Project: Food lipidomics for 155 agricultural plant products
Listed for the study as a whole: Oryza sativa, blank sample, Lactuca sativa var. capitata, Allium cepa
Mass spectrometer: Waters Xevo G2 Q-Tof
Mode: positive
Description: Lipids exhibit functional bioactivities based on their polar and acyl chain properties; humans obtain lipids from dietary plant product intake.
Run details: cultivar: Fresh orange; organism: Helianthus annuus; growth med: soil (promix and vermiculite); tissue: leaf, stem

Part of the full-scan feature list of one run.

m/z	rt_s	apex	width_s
751.608	407	3.2e2	3
1054.841	407	7.7e2	5
392.279	407	3.5e2	2
670.631	407	3.4e2	2
593.475	407	7.3e2	2
710.492	407	5.0e2	2
887.759	407	4.4e2	3
895.527	407	3.6e2	2
758.550	408	1.4e3	1
855.523	408	1.0e3	2
450.346	408	6.0e2	2
751.641	408	5.1e2	3
700.662	408	6.8e2	3
900.726	408	5.1e2	2
665.621	408	4.7e2	2
760.597	408	4.0e2	4
690.492	408	9.5e2	3
857.523	408	7.1e2	2
561.520	408	7.1e2	4
766.643	408	6.8e2	3
896.716	408	3.4e2	1
599.503	408	3.3e2	4
884.720	409	1.0e3	3
673.482	409	5.8e2	2
713.486	409	5.3e2	4
784.560	409	5.1e2	5
1446.990	409	4.1e2	2
1008.809	409	4.0e2	2
1055.831	409	3.9e2	2
871.704	409	1.1e3	5
1447.965	409	5.5e2	2
581.472	409	5.4e2	3
856.521	409	4.9e2	3
858.545	409	4.0e2	2
709.677	409	3.9e2	2
575.496	409	3.9e2	2
171.149	409	3.4e2	3
596.494	409	3.3e2	1
696.463	409	3.1e2	2
856.670	409	5.2e2	2
713.502	409	4.8e2	2
873.659	409	4.6e2	2
429.376	409	3.8e2	2
766.667	409	3.8e2	3
553.434	409	8.2e2	3
700.648	409	5.9e2	3
767.655	409	4.5e2	1
874.587	409	3.9e2	3
874.718	409	3.2e2	4
207.157	410	7.1e2	1
612.493	410	4.1e2	2
695.457	410	3.9e2	4
786.601	410	3.8e2	3
279.160	410	3.8e2	1
759.570	410	8.6e2	2
780.545	410	7.0e2	7
1010.819	410	3.4e2	2
717.522	410	3.3e2	2
188.959	410	8.7e2	5
895.556	410	6.5e2	3
901.048	410	6.2e2	3
580.469	410	6.0e2	4
125.105	410	5.2e2	2
1460.978	410	3.8e2	2
714.511	410	1.4e3	6
907.261	410	5.3e2	4
710.480	410	4.2e2	2
1035.821	410	3.9e2	5
716.518	411	9.3e2	4
750.615	411	8.2e2	4
892.530	411	8.1e2	9
688.492	411	6.2e2	2
908.260	411	5.9e2	4
906.244	411	5.5e2	2
783.585	411	4.4e2	3
844.621	411	3.4e2	2
1034.831	411	8.7e2	4
697.472	411	6.0e2	2
595.488	411	5.4e2	3
696.638	411	3.9e2	5
591.611	411	3.7e2	4
568.431	411	3.5e2	2
886.625	411	3.4e2	7
749.612	411	9.8e2	1
756.562	411	7.8e2	5
899.697	411	6.5e2	2
892.551	411	4.3e2	4
855.538	411	4.2e2	4
169.129	411	4.0e2	4
884.707	411	9.3e2	3
900.527	411	6.5e2	3
155.115	411	3.6e2	3
1439.005	411	3.6e2	2
1078.877	411	3.3e2	4
894.546	412	9.6e2	7
1439.985	412	3.5e2	6
1279.886	413	5.0e2	2
1448.012	413	4.7e2	4
907.527	413	4.4e2	6
111.091	413	4.1e2	6
616.587	413	3.7e2	3
923.686	413	1.3e3	4
1466.999	413	9.5e2	6
485.766	413	7.9e2	4
972.536	413	7.7e2	6
722.701	413	7.0e2	5
970.519	413	6.8e2	6
901.550	413	5.3e2	4
812.650	414	8.5e2	6
691.518	414	6.3e2	5
971.544	414	4.5e2	5
766.637	414	4.4e2	4
614.619	414	3.9e2	5
688.522	414	3.3e2	4
510.516	414	6.0e2	5
1469.973	414	5.3e2	4
1467.981	415	4.8e2	6
756.548	415	1.1e3	3
118.085	415	4.0e2	7
1447.973	416	6.8e2	10
575.501	416	5.3e2	3
552.434	416	4.8e2	5
1469.941	416	3.9e2	4
873.574	416	8.0e2	9
170.124	416	7.4e2	1
784.593	416	5.9e2	2
885.737	416	3.7e2	2
296.261	417	1.4e3	2
759.564	417	7.4e2	3
874.553	417	4.5e2	4
786.596	417	3.6e2	4
716.531	417	3.4e2	5
710.463	417	3.4e2	4
812.678	417	3.4e2	3
856.683	417	3.3e2	7
714.515	417	1.3e3	5
690.488	417	8.2e2	3
627.564	417	5.8e2	2
582.457	417	3.2e2	1
190.956	417	8.7e2	5
689.492	417	4.5e2	5
1010.846	417	9.9e2	4
780.555	417	7.0e2	4
783.567	417	3.5e2	3
910.536	417	3.1e2	1
1449.966	417	3.1e2	3
876.709	418	7.1e2	3
580.482	418	5.7e2	2
887.764	418	5.0e2	2
766.636	418	5.0e2	1
767.634	418	4.4e2	1
139.121	418	3.4e2	3
520.514	418	9.6e2	5
581.473	418	9.1e2	4
894.532	418	7.0e2	2
895.546	418	5.2e2	3
734.663	418	5.2e2	3
692.515	418	4.2e2	4
873.702	418	4.1e2	2
715.495	418	3.9e2	3
1052.879	418	3.8e2	6
1462.981	418	1.1e3	6
553.441	418	6.8e2	2
716.519	418	5.7e2	2
780.583	418	3.8e2	4
391.285	418	1.3e3	4
847.291	418	6.2e2	3
715.507	418	5.2e2	9
892.547	418	5.1e2	7
510.507	418	4.7e2	2
551.423	418	4.1e2	6
627.585	418	3.9e2	2
338.346	418	3.3e2	3
894.543	419	7.5e2	1
494.503	419	3.6e2	2
778.534	419	3.4e2	3
760.572	419	3.4e2	2
884.717	419	9.7e2	7
724.642	419	7.6e2	4
1448.973	419	6.0e2	9
846.318	419	3.4e2	1
887.733	419	3.2e2	2
769.695	419	8.2e2	4
846.290	419	6.5e2	6
859.520	419	5.3e2	1
727.621	419	5.2e2	3
848.291	419	4.3e2	5
792.717	419	3.8e2	4
765.705	419	6.7e2	1
782.568	419	5.9e2	2
736.675	419	3.5e2	1
537.451	419	3.5e2	2
607.601	419	3.4e2	4
391.278	420	1.3e3	4
149.022	420	8.8e2	8
1010.852	420	8.2e2	3
778.525	420	5.4e2	11
1052.859	420	4.8e2	2
697.485	420	4.0e2	4
715.521	420	3.7e2	5
783.583	420	3.6e2	4
870.613	420	3.4e2	6
792.704	420	3.2e2	5
337.273	420	3.2e2	2
763.686	420	6.6e2	5
778.550	420	6.5e2	7
697.468	420	4.7e2	9
589.591	420	4.4e2	5
553.440	420	4.4e2	8
338.338	420	4.2e2	4
1439.993	420	3.7e2	1
169.131	421	6.9e2	9
780.546	421	6.1e2	7
756.565	421	4.6e2	8
728.628	421	3.8e2	5
695.470	421	3.5e2	5
786.602	421	8.3e2	5
756.552	421	7.1e2	7
908.531	421	6.4e2	4
907.514	421	6.1e2	5
552.430	421	5.8e2	2
951.588	421	5.2e2	4
891.526	421	5.0e2	4
691.522	421	4.6e2	7
183.144	421	4.1e2	3
896.539	421	3.6e2	4
712.492	422	1.1e3	17
759.572	422	7.6e2	12
125.106	422	6.1e2	5
391.299	422	4.6e2	7
1010.828	423	1.3e3	5
493.497	423	8.9e2	7
688.488	423	6.4e2	11
898.717	423	8.8e2	13
864.701	423	5.9e2	3
591.605	423	5.5e2	7
1449.998	423	3.6e2	8
167.033	423	3.4e2	11
868.675	425	8.1e2	6
888.768	425	6.7e2	4
575.500	425	8.2e2	10
237.113	425	7.1e2	4
615.603	425	4.9e2	4
713.557	425	4.2e2	4
1441.019	425	4.0e2	7
671.472	425	4.0e2	6
1445.970	425	3.8e2	9
882.692	426	1.3e3	5
817.600	426	1.1e3	6
614.610	426	6.7e2	6
929.732	426	6.3e2	6
942.751	426	5.2e2	6
1469.963	426	4.7e2	4
782.556	426	4.5e2	6
715.495	426	4.3e2	7
900.703	426	3.7e2	10
241.207	426	3.7e2	6
781.554	426	3.6e2	8
868.664	426	3.3e2	6
872.707	427	7.5e2	8
1462.941	427	6.4e2	8
699.583	427	5.6e2	4
580.450	427	5.3e2	5
1447.956	427	5.2e2	9
543.489	427	4.6e2	11
714.508	428	1.4e3	16
712.478	428	1.3e3	6
191.106	428	5.3e2	9
842.650	428	5.2e2	8
1438.962	428	3.5e2	6
905.743	429	5.7e2	4
1440.953	429	4.6e2	7
783.558	429	3.8e2	9
190.963	429	3.2e2	7
895.672	430	1.4e3	5
960.760	430	1.1e3	4
1006.804	430	9.0e2	3
911.659	430	6.8e2	5
1020.825	430	5.9e2	5
695.455	430	5.5e2	8
553.429	430	5.2e2	7
904.740	430	4.7e2	5
697.479	430	4.6e2	9
338.339	430	4.1e2	5
920.746	430	4.0e2	6
627.572	430	3.9e2	7
1450.968	430	3.6e2	7
919.755	431	8.4e2	6
872.631	431	6.6e2	5
716.534	431	4.6e2	4
510.516	431	4.2e2	12
673.482	431	4.0e2	9
782.569	432	5.1e2	5
902.025	432	4.8e2	4
1446.958	432	3.7e2	5
690.476	432	5.4e2	6
759.566	432	4.8e2	5
171.150	432	4.6e2	6
784.569	432	3.9e2	5
946.756	432	3.9e2	3
1448.978	432	3.2e2	5
852.703	433	8.0e2	4
699.663	433	5.4e2	4
1081.851	433	3.6e2	3
1019.112	433	3.5e2	3
895.539	433	4.0e2	4
177.056	433	3.5e2	3
149.024	434	9.7e2	10
188.963	434	5.2e2	9
758.583	434	8.0e2	4
1440.982	434	4.6e2	2
1442.006	434	4.4e2	2
907.519	434	3.1e2	9
878.714	434	1.4e3	3
698.657	434	7.7e2	3
780.539	434	6.3e2	1
767.633	434	5.1e2	2
510.530	434	4.3e2	2
1038.857	434	3.3e2	3
878.729	435	1.2e3	4
691.505	435	9.2e2	10
696.453	435	4.0e2	2
714.497	435	1.1e3	1
170.128	435	8.6e2	20
279.161	435	3.2e2	3
139.123	435	3.2e2	3
597.477	435	3.1e2	4
1468.038	435	5.6e2	3
901.022	435	4.9e2	4
1441.979	435	4.0e2	3
1018.110	435	3.6e2	2
1469.999	435	3.6e2	10
553.442	435	3.4e2	3
917.738	435	3.2e2	3
840.698	435	1.3e3	3
391.283	435	1.3e3	5
737.689	435	8.7e2	2
873.587	435	8.7e2	2
188.958	435	7.6e2	11
129.102	435	3.7e2	2
914.784	436	9.7e2	2
759.561	436	4.1e2	2
1449.979	436	4.0e2	5
872.681	436	4.0e2	3
863.612	436	3.3e2	3
916.736	436	3.2e2	6
1471.933	436	3.2e2	2
190.957	436	9.5e2	7
915.775	436	5.0e2	5
697.480	436	4.2e2	2
842.713	436	3.6e2	3
1468.978	436	3.3e2	2
1464.983	436	7.9e2	2
551.422	436	3.6e2	3
128.106	437	7.7e2	1
543.493	437	5.0e2	2
981.290	437	7.8e2	2
980.262	437	7.1e2	2
651.396	437	5.7e2	2
534.417	437	5.7e2	3
183.149	437	4.1e2	6
758.570	437	1.0e3	5
169.133	437	5.8e2	3
596.479	437	4.8e2	2
914.767	437	7.6e2	3
982.276	437	6.7e2	4
889.536	437	5.8e2	3
493.482	437	3.1e2	4
895.533	438	6.6e2	1
653.408	438	5.9e2	2
899.721	438	5.6e2	3
892.523	438	5.3e2	3
637.642	438	5.0e2	4
891.038	438	3.4e2	6
714.499	438	1.2e3	3
712.494	438	9.7e2	3
149.023	438	9.4e2	12
980.291	438	7.0e2	3
695.457	438	6.1e2	2
338.344	438	5.0e2	7
538.550	438	4.9e2	3
748.620	438	4.6e2	4
1004.846	438	4.4e2	2
934.776	438	4.0e2	2
784.544	438	3.8e2	2
673.485	438	3.7e2	5
1464.988	438	8.5e2	3
982.266	438	7.7e2	2
893.533	439	1.3e3	6
747.599	439	1.1e3	3
1465.972	439	7.8e2	2
170.132	439	5.9e2	3
871.684	439	5.1e2	6
752.674	439	3.6e2	3
111.095	439	3.5e2	3
698.656	439	3.3e2	2
884.704	439	6.6e2	2
724.675	439	5.7e2	2
697.468	439	5.0e2	2
902.036	439	3.9e2	2
